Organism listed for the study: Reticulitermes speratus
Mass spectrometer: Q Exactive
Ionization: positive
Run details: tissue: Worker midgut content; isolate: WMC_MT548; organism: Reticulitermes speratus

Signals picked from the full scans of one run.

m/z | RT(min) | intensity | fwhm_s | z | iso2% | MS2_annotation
304.2665 | 2.58 | 2.0e5 | 57 | - | - |
304.2482 | 2.62 | 3.0e7 | 73 | 1 | 2 |
287.2216 | 2.62 | 8.3e6 | 67 | 1 | 2 | 2,2,4-Trimethyl-1,3-pentadienol diisobutyrate, C16H30O4 [M+H]+
537.1663 | 2.65 | 2.8e5 | 41 | - | - |
309.2034 | 2.65 | 1.8e5 | 67 | - | - |
320.2430 | 2.78 | 3.1e5 | 83 | 1 | - | C16H34NO5+
393.2859 | 2.81 | 6.3e6 | 10 | 1 | 3 |
376.2592 | 2.81 | 2.1e6 | 10 | 1 | 3 |
436.3169 | 2.81 | 3.1e5 | 10 | - | - |
308.0906 | 2.90 | 2.3e5 | 73 | 1 | - |
304.2135 | 2.98 | 2.6e5 | 612 | - | - |
328.9151 | 3.82 | 2.1e5 | 8 | 1 | 37 |
289.9899 | 3.82 | 1.7e5 | 33 | - | - |
278.2478 | 5.70 | 2.5e5 | 13 | 1 | - |
272.2584 | 5.96 | 2.0e5 | 11 | 1 | - | C16H34NO2+
278.2478 | 6.04 | 2.3e5 | 10 | 1 | - |
274.2740 | 6.95 | 1.8e5 | 10 | 1 | - |
279.1591 | 7.27 | 1.7e6 | 11 | 1 | 2 | C16H23O4+
237.0913 | 7.32 | 1.9e5 | 1490 | - | - |
279.1591 | 7.55 | 1.3e6 | 12 | 1 | 1 | C16H23O4+
280.2634 | 7.71 | 4.1e5 | 13 | 1 | - |
296.2584 | 7.74 | 2.0e5 | 27 | 1 | - | C18H34NO2+
247.2267 | 8.96 | 2.3e5 | 9 | 1 | - |
325.3213 | 9.08 | 3.1e5 | 10 | 1 | - |
419.3156 | 9.36 | 2.0e5 | 6 | - | - |
424.3422 | 10.06 | 2.0e5 | 11 | 1 | - | C25H46NO4+
280.2634 | 10.27 | 5.1e5 | 9 | 1 | - |
298.2740 | 10.27 | 4.7e5 | 11 | 1 | - | C18H36NO2+
419.3157 | 10.63 | 2.7e5 | 7 | - | - |
520.3402 | 10.72 | 3.5e5 | 14 | 1 | - |
371.3632 | 10.86 | 6.7e5 | 10 | 1 | 3 | C22H47N2O2+
478.2931 | 11.18 | 1.9e5 | 12 | 1 | - |
326.2689 | 11.55 | 2.0e5 | 17 | 1 | - |
520.3402 | 11.61 | 2.3e5 | 14 | 1 | 9 | LPC 18:2, C26H50NO7P [M+H]+
400.3421 | 11.87 | 2.2e5 | 12 | 1 | - | C23H46NO4+
530.2881 | 12.00 | 2.4e5 | 11 | 1 | - | C26H45NO8P+
278.2478 | 12.06 | 5.3e5 | 11 | 1 | - |
506.2881 | 12.26 | 1.2e6 | 11 | 1 | 4 |
360.9903 | 12.37 | 2.0e5 | 9 | 1 | - |
328.9151 | 12.37 | 1.9e5 | 9 | 1 | 39 |
278.2478 | 12.50 | 2.4e5 | 11 | 1 | - |
496.3400 | 12.62 | 3.5e5 | 13 | 1 | - | C24H51NO7P+
426.3578 | 12.78 | 1.2e6 | 11 | 1 | 4 | C25H48NO4+
556.4422 | 12.91 | 2.3e5 | 9 | 1 | - |
336.3260 | 13.04 | 1.8e5 | 10 | 1 | - |
512.4159 | 13.06 | 2.4e5 | 10 | 1 | - | C26H58NO8+
468.3897 | 13.22 | 2.3e5 | 10 | 1 | - |
353.3526 | 13.32 | 2.3e5 | 12 | 1 | - |
424.3633 | 13.35 | 2.1e5 | 10 | 1 | - |
496.3401 | 13.60 | 2.9e5 | 14 | 1 | - | LPC 16:0, C24H50NO7P [M+H]+
522.3558 | 13.63 | 1.8e6 | 12 | 1 | 6 | C26H53NO7P+
336.3260 | 14.14 | 6.0e5 | 9 | 1 | - |
480.3087 | 14.14 | 5.8e5 | 12 | 1 | 4 | LPE 18:1, C23H46NO7P [M+H]+
522.3558 | 14.53 | 1.2e6 | 15 | 1 | 6 | LPC 18:1, C26H52NO7P [M+H]+
352.3210 | 14.59 | 3.1e5 | 13 | 1 | - |
411.3217 | 14.70 | 6.9e5 | 11 | 1 | 5 |
433.3037 | 14.70 | 1.8e5 | 13 | 1 | - |
280.2635 | 14.80 | 7.2e6 | 11 | 1 | 2 |
263.2369 | 14.80 | 5.6e5 | 11 | 1 | - | C18H31O+
297.2900 | 14.80 | 2.2e5 | 11 | 1 | - |
480.3087 | 15.01 | 5.9e5 | 12 | 1 | - | LPE 18:1, C23H46NO7P [M+H]+
360.9904 | 15.01 | 2.5e5 | 7 | - | - |
674.4396 | 15.04 | 3.2e5 | 38 | 1 | 11 |
508.3037 | 15.15 | 1.4e6 | 11 | 1 | 5 | C24H47NO8P+
530.2856 | 15.15 | 2.6e5 | 9 | 1 | - |
399.3945 | 15.25 | 3.8e5 | 12 | 1 | - |
280.2635 | 15.58 | 4.1e5 | 10 | 1 | - |
372.2566 | 15.88 | 2.4e5 | 9 | 1 | - |
389.2833 | 15.88 | 1.7e5 | 11 | - | - |
360.9904 | 16.17 | 2.5e5 | 9 | - | - |
650.4396 | 16.48 | 3.1e5 | 50 | - | - |
654.3325 | 16.56 | 1.4e6 | 11 | 1 | 9 |
637.3053 | 16.56 | 2.3e5 | 11 | 1 | 13 |
256.2634 | 16.93 | 5.6e5 | 12 | 1 | - |
435.3946 | 17.15 | 2.9e5 | 11 | 1 | - |
677.4586 | 17.35 | 4.0e5 | 54 | - | - |
354.3366 | 17.35 | 2.1e5 | 10 | 1 | - | C22H44NO2+
676.4553 | 17.69 | 1.1e6 | 54 | - | - |
354.3366 | 17.69 | 7.2e5 | 11 | 1 | - | C22H44NO2+
336.3260 | 17.69 | 3.2e5 | 11 | 1 | - |
587.3558 | 17.81 | 2.7e5 | 13 | 1 | - |
299.3057 | 17.92 | 4.9e5 | 9 | 1 | - |
282.2792 | 17.95 | 3.1e7 | 9 | 1 | 2 |
563.5514 | 17.95 | 4.6e6 | 9 | 1 | 8 | C36H71N2O2+
265.2526 | 17.95 | 4.6e5 | 9 | 1 | - |
366.2316 | 17.95 | 2.7e5 | 9 | 1 | - |
441.2537 | 17.95 | 2.3e5 | 11 | 1 | - |
634.4084 | 18.22 | 4.4e5 | 49 | 1 | - | C32H61NO9P+
282.2791 | 18.72 | 2.1e5 | 20 | 1 | - | C18H36NO+
308.2946 | 19.11 | 3.5e5 | 10 | 1 | - |
431.3844 | 19.62 | 2.9e5 | 12 | 1 | - |
228.1959 | 19.65 | 1.1e6 | 10 | 1 | - | C13H26NO2+
424.2824 | 19.65 | 5.2e5 | 12 | 1 | 9 |
408.3085 | 19.65 | 3.9e5 | 10 | 1 | - |
384.3472 | 20.20 | 3.6e5 | 59 | 1 | - | C23H46NO3+
338.3417 | 20.22 | 2.2e5 | 65 | - | - |
334.3104 | 20.68 | 3.5e5 | 12 | 1 | - | C22H40NO+
431.3844 | 20.78 | 1.8e5 | 12 | 1 | - |
228.1959 | 20.80 | 7.4e5 | 10 | 1 | - |
424.2824 | 20.80 | 5.0e5 | 10 | 1 | 6 |
244.1907 | 20.80 | 4.0e5 | 10 | 1 | - | C13H26NO3+
408.3085 | 20.80 | 2.7e5 | 10 | 1 | - |
678.4710 | 20.84 | 2.6e5 | 27 | 1 | 12 | C35H69NO9P+
334.3104 | 21.08 | 1.8e5 | 14 | 1 | - | C22H40NO+
636.4240 | 21.38 | 1.9e5 | 22 | 1 | 13 |
334.3104 | 21.41 | 2.0e5 | 11 | 1 | - | C22H40NO+
284.2948 | 21.52 | 8.7e5 | 12 | 1 | - |
310.3103 | 22.10 | 3.4e6 | 12 | 1 | 2 |
930.4273 | 22.32 | 3.9e5 | 11 | 1 | 31 |
902.3961 | 22.36 | 8.9e6 | 11 | 1 | 19 |
885.3675 | 22.36 | 2.9e6 | 11 | 1 | 19 |
923.3251 | 22.36 | 2.0e6 | 11 | 1 | 23 |
907.3508 | 22.36 | 1.4e6 | 11 | 1 | 19 |
391.2843 | 22.81 | 8.2e6 | 24 | 1 | 4 |
429.2402 | 22.81 | 1.6e6 | 18 | 1 | 6 |
413.2662 | 22.81 | 1.2e6 | 19 | 1 | 4 |
436.3422 | 22.81 | 4.2e5 | 15 | 1 | - |
336.3260 | 23.17 | 2.9e6 | 10 | 1 | 3 |
371.3155 | 23.34 | 1.9e5 | 34 | 1 | - |
336.3260 | 23.88 | 2.1e5 | 16 | 1 | - |
491.4573 | 24.57 | 3.2e5 | 11 | 1 | 8 | C31H59N2O2+
638.3375 | 25.08 | 4.4e5 | 11 | 1 | 10 |
509.3243 | 25.65 | 4.4e5 | 19 | 1 | - |
457.2716 | 25.65 | 3.7e5 | 69 | - | - |
441.2976 | 25.65 | 3.0e5 | 60 | 1 | - |
493.3501 | 25.65 | 2.7e5 | 20 | 1 | - |
488.3948 | 25.69 | 1.9e6 | 22 | 1 | 6 |
419.3156 | 25.69 | 1.4e6 | 67 | 1 | 5 |
518.3631 | 25.69 | 1.8e5 | 11 | 1 | - |
491.4574 | 25.84 | 1.7e5 | 13 | - | - |
675.6768 | 25.90 | 1.4e7 | 10 | 1 | 12 |
355.3682 | 25.90 | 2.6e6 | 12 | 1 | - |
338.3633 | 25.90 | 5.9e5 | 10 | - | - |
360.3236 | 25.90 | 4.4e5 | 10 | 1 | - |
497.3163 | 25.90 | 4.2e5 | 10 | 1 | - |
422.2940 | 25.90 | 3.9e5 | 10 | 1 | - |
338.3591 | 25.90 | 3.6e5 | 10 | - | - |
376.2975 | 25.90 | 3.1e5 | 14 | 1 | - |
451.4258 | 25.90 | 2.3e5 | 12 | 1 | - |
338.3692 | 25.90 | 2.2e5 | 10 | - | - |
338.4136 | 25.90 | 1.9e5 | 10 | - | - |
490.2817 | 25.90 | 1.9e5 | 10 | - | - |
338.3419 | 25.93 | 9.0e7 | 10 | 1 | 3 |
321.3152 | 25.93 | 9.9e5 | 10 | 1 | - | C22H41O+
489.8165 | 25.97 | 2.3e5 | 15 | - | - |
338.3417 | 26.60 | 9.2e5 | 13 | 1 | 3 |
801.5533 | 27.95 | 3.8e5 | 10 | 1 | 16 |
673.5283 | 28.33 | 2.2e5 | 11 | 1 | - | SM 32:2;O2, C37H73N2O6P [M+H]+
444.4049 | 29.05 | 7.5e6 | 16 | 1 | 4 | C26H54NO4+
427.3783 | 29.05 | 5.0e6 | 14 | 1 | 4 | C26H51O4+
465.3342 | 29.05 | 1.7e6 | 14 | 1 | 8 |
449.3601 | 29.05 | 1.5e6 | 16 | 1 | 5 |
472.4361 | 29.05 | 3.3e5 | 16 | 1 | - |
462.1468 | 29.20 | 9.7e6 | 13 | 1 | 25 |
445.1201 | 29.20 | 1.7e6 | 13 | 1 | 22 |
466.1406 | 29.20 | 2.0e5 | 13 | 1 | - |
447.3468 | 29.24 | 2.2e5 | 11 | 1 | - |
340.3574 | 29.27 | 4.0e5 | 11 | 1 | - |
366.3730 | 29.33 | 1.9e6 | 13 | 1 | 4 |
900.5606 | 29.39 | 1.9e5 | 11 | 1 | - | C47H83NO13P+
675.5440 | 29.42 | 3.9e5 | 15 | 1 | 10 | SM 32:1;O2, C37H75N2O6P [M+H]+
876.5609 | 29.54 | 5.8e5 | 11 | 1 | 16 | PI 36:4, C45H79O13P [M+NH4]+
886.4011 | 29.57 | 4.8e6 | 9 | 1 | 17 |
907.3300 | 29.57 | 2.7e6 | 11 | 1 | 24 |
891.3559 | 29.57 | 1.3e6 | 11 | 1 | 17 |
832.5708 | 29.57 | 4.5e5 | 26 | 1 | 14 |
869.3732 | 29.61 | 2.3e6 | 11 | 1 | 20 |
914.4317 | 29.61 | 2.4e5 | 11 | 1 | 18 |
704.5231 | 29.90 | 3.7e5 | 23 | 1 | 12 | PC 30:1, C38H74NO8P [M+H]+
416.3886 | 29.90 | 1.8e5 | 11 | 1 | - | C28H50NO+
617.5021 | 29.92 | 2.4e5 | 14 | 1 | 9 |
780.5544 | 30.14 | 3.3e5 | 17 | 1 | - | PC 36:5, C44H78NO8P [M+H]+
717.5546 | 30.22 | 2.9e5 | 14 | 1 | 11 |
662.4761 | 30.47 | 3.3e5 | 12 | 1 | 9 | PE 30:1, C35H68NO8P [M+H]+
730.5389 | 30.59 | 1.7e6 | 15 | 1 | 10 | PC 32:2, C40H76NO8P [M+H]+
790.5236 | 30.69 | 2.0e5 | 24 | 1 | 14 |
876.5609 | 30.76 | 2.9e5 | 11 | 1 | 15 |
659.5129 | 30.79 | 2.9e5 | 18 | 1 | 10 |
808.5707 | 30.79 | 2.6e5 | 25 | 1 | 21 |
688.4919 | 30.79 | 1.8e5 | 11 | 1 | - |
852.5607 | 30.89 | 9.3e5 | 14 | 1 | 15 | PI 34:2, C43H79O13P [M+NH4]+
873.4882 | 30.89 | 2.0e5 | 14 | 1 | 20 |
857.5159 | 30.92 | 3.2e5 | 12 | 1 | - | C43H79NaO13P+
677.5233 | 31.05 | 1.9e5 | 14 | 1 | - | C36H74N2O7P+
902.5768 | 31.08 | 1.7e6 | 13 | 1 | 17 | PI 38:5, C47H81O13P [M+NH4]+
907.5318 | 31.08 | 5.1e5 | 10 | 1 | 19 | C47H81O13P [M+Na]+
923.5048 | 31.08 | 3.8e5 | 10 | 1 | 28 |
661.5284 | 31.19 | 3.4e5 | 15 | - | - |
739.5158 | 31.19 | 2.0e5 | 13 | 1 | - | C39H77KN2O6P+
718.5387 | 31.19 | 1.8e5 | 46 | - | - |
701.5598 | 31.23 | 3.6e6 | 15 | 1 | 10 | SM 34:2;O2, C39H77N2O6P [M+H]+
688.4918 | 31.23 | 4.5e5 | 13 | 1 | 12 |
723.5416 | 31.23 | 3.7e5 | 15 | 1 | - |
878.5767 | 31.26 | 6.6e6 | 12 | 1 | 16 |
883.5317 | 31.26 | 1.8e6 | 12 | 1 | 15 | C45H81NaO13P+
899.5044 | 31.26 | 1.3e6 | 12 | 1 | 20 |
861.5497 | 31.26 | 5.6e5 | 12 | 1 | 19 | C45H81O13P [M+H]+
601.5195 | 31.26 | 4.8e5 | 12 | 1 | 11 | C39H70O5 [M+H-H2O]+
921.4878 | 31.26 | 3.1e5 | 12 | 1 | - |
905.5137 | 31.26 | 2.4e5 | 12 | 1 | - |
